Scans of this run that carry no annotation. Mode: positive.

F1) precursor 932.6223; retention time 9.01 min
+ [below 15%]	156.8924,229.9208,291.6782,335.1537,594.6821,853.7320
++ [15-50%]	540.7751,638.7487
+++ [above 50% of base peak]	211.9544,259.1692

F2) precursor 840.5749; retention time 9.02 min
+ [below 15%]	145.1032,274.9867,333.7221,372.2135,528.7769,840.5721
++ [15-50%]	644.7658,711.6179
+++ [above 50% of base peak]	184.0733,546.7882

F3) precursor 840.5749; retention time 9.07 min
+ [below 15%]	70.9861,93.0439,281.9826,282.0181,506.3809,644.7635
++ [15-50%]	528.7763,712.5987
+++ [above 50% of base peak]	184.0733,546.7884

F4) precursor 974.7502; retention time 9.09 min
+ [below 15%]	136.8252,211.9135,211.9228,596.9594,805.7543,853.4233
++ [15-50%]	211.9610
+++ [above 50% of base peak]	211.9482

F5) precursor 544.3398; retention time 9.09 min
+ [below 15%]	50.9483,293.8772,300.2062,313.9075,317.7438,340.7473,388.9765,499.3310
++ [15-50%]	211.7640
+++ [above 50% of base peak]	211.7766

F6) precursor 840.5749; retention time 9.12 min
+ [below 15%]	67.9058,327.1376,330.2888,528.7780,626.7504,725.8418
++ [15-50%]	644.7637,712.9416
+++ [above 50% of base peak]	184.0733,546.7876

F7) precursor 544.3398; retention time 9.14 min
+ [below 15%]	125.9722,151.9849,211.9046,211.9126,300.6910,335.0908,443.4772,499.3346
++ [15-50%]	211.9431
+++ [above 50% of base peak]	211.9548

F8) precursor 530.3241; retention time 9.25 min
+ [below 15%]	52.0428,173.1171,291.2316,416.7500,485.3471,495.4380
++ [15-50%]	359.2060
+++ [above 50% of base peak]	229.1434,341.3047,495.4042

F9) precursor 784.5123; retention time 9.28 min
+ [below 15%]	167.8257,211.8871,211.9737,291.1310
++ [15-50%]	211.9253,211.9360,211.9454,211.9548,211.9638
+++ [above 50% of base peak]	211.9103

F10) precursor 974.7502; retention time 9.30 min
+ [below 15%]	166.9092,210.0895,536.6004,684.8735,696.4998
++ [15-50%]	211.9356,211.9447,211.9536,211.9622
+++ [above 50% of base peak]	211.9132

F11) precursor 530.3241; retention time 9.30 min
+ [below 15%]	73.0288,133.0858,165.0909,173.1169,359.2058,485.3469,514.5975
+++ [above 50% of base peak]	229.1433,341.3049,495.4041

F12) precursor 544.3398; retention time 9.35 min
+ [below 15%]	211.9680,257.2112,424.3211,437.9110
++ [15-50%]	211.9327,211.9419,211.9507,211.9595
+++ [above 50% of base peak]	211.9080,211.9224

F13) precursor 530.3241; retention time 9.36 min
+ [below 15%]	73.0290,89.0601,133.0860,173.1173,291.2317,359.2062,490.2862
+++ [above 50% of base peak]	229.1434,341.3049,495.4042

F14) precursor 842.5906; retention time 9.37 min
+ [below 15%]	411.3259,456.5367
++ [15-50%]	184.0736,211.9231,211.9424
+++ [above 50% of base peak]	211.9085,375.3040

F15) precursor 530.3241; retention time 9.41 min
+ [below 15%]	173.1174,209.1169,291.2324,320.2707,359.2060,485.3464,495.4397
+++ [above 50% of base peak]	229.1434,341.3050,495.4041

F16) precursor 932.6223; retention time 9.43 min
+ [below 15%]	211.8955,540.7758
++ [15-50%]	211.9346,211.9450,211.9633
+++ [above 50% of base peak]	211.9077,211.9232,211.9541,753.4650,812.5423

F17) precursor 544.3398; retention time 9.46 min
+ [below 15%]	80.9687,257.2104,284.2044,366.4290,400.9459,509.4199,526.3423
++ [15-50%]	406.3098,424.3211
+++ [above 50% of base peak]	211.7731

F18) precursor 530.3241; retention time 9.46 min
+ [below 15%]	127.1213,177.1122,256.2545,495.4403
++ [15-50%]	359.2063,485.3466,513.3489
+++ [above 50% of base peak]	229.1433,341.3048,495.4042

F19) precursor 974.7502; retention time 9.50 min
+ [below 15%]	156.9402,211.9726,318.1266,655.4421,826.5356
++ [15-50%]	211.9284,211.9608
+++ [above 50% of base peak]	211.9129,211.9412,211.9513

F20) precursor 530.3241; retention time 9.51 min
+ [below 15%]	60.0593,257.2104,495.4408,513.3466,515.5927
++ [15-50%]	229.1435,341.3058,359.2060,485.3453
+++ [above 50% of base peak]	495.4042

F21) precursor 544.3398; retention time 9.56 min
+ [below 15%]	91.0790,211.8882,211.8997,211.9688,445.6800
++ [15-50%]	211.9289,211.9410,211.9503,211.9597
+++ [above 50% of base peak]	211.9145

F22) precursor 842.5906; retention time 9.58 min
+ [below 15%]	211.8831,211.8937,211.9671
++ [15-50%]	184.0735,211.9041,211.9299,211.9403,211.9496,211.9582
+++ [above 50% of base peak]	211.9188

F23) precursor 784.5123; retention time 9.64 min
+ [below 15%]	71.0310,71.0489,81.0291,180.1174,184.0742,190.2450,522.4581,524.4649
++ [15-50%]	711.8256
+++ [above 50% of base peak]	219.1744

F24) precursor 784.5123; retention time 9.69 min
+ [below 15%]	184.0733,211.8957,211.9553,211.9631
++ [15-50%]	211.9295,211.9382,211.9466,219.1744
+++ [above 50% of base peak]	211.9052,211.9193

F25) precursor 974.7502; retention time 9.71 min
+ [below 15%]	211.9569,211.9655,494.3414,571.4407,893.3017
++ [15-50%]	211.9222,211.9312,211.9401,211.9485
+++ [above 50% of base peak]	211.9093

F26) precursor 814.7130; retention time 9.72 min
+ [below 15%]	119.1289,136.1762,354.7449,554.5122
+++ [above 50% of base peak]	184.0732

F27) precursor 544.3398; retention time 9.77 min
+ [below 15%]	70.0271,211.9705,270.1818,313.6784
++ [15-50%]	211.9344,211.9439,211.9530,211.9615
+++ [above 50% of base peak]	211.9092,211.9241

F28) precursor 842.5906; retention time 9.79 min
+ [below 15%]	214.2288,792.4697
++ [15-50%]	211.9235,211.9343,211.9442,211.9534,211.9625,280.2631
+++ [above 50% of base peak]	184.0732,211.9083

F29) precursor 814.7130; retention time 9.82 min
+ [below 15%]	86.0970,646.4019,780.5502
+++ [above 50% of base peak]	184.0733

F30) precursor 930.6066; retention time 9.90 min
+ [below 15%]	184.0727,211.9651,286.9900,895.1734
++ [15-50%]	211.9298,211.9396,211.9480,211.9565
+++ [above 50% of base peak]	211.9070,211.9211

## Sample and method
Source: Saccharomyces cerevisiae
Acquired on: Q Exactive
Sample: material: yeast lipid extract spiked with target lipid standards; method: LC-MS PRM, Q Exactive HF, C18 reverse phase
Data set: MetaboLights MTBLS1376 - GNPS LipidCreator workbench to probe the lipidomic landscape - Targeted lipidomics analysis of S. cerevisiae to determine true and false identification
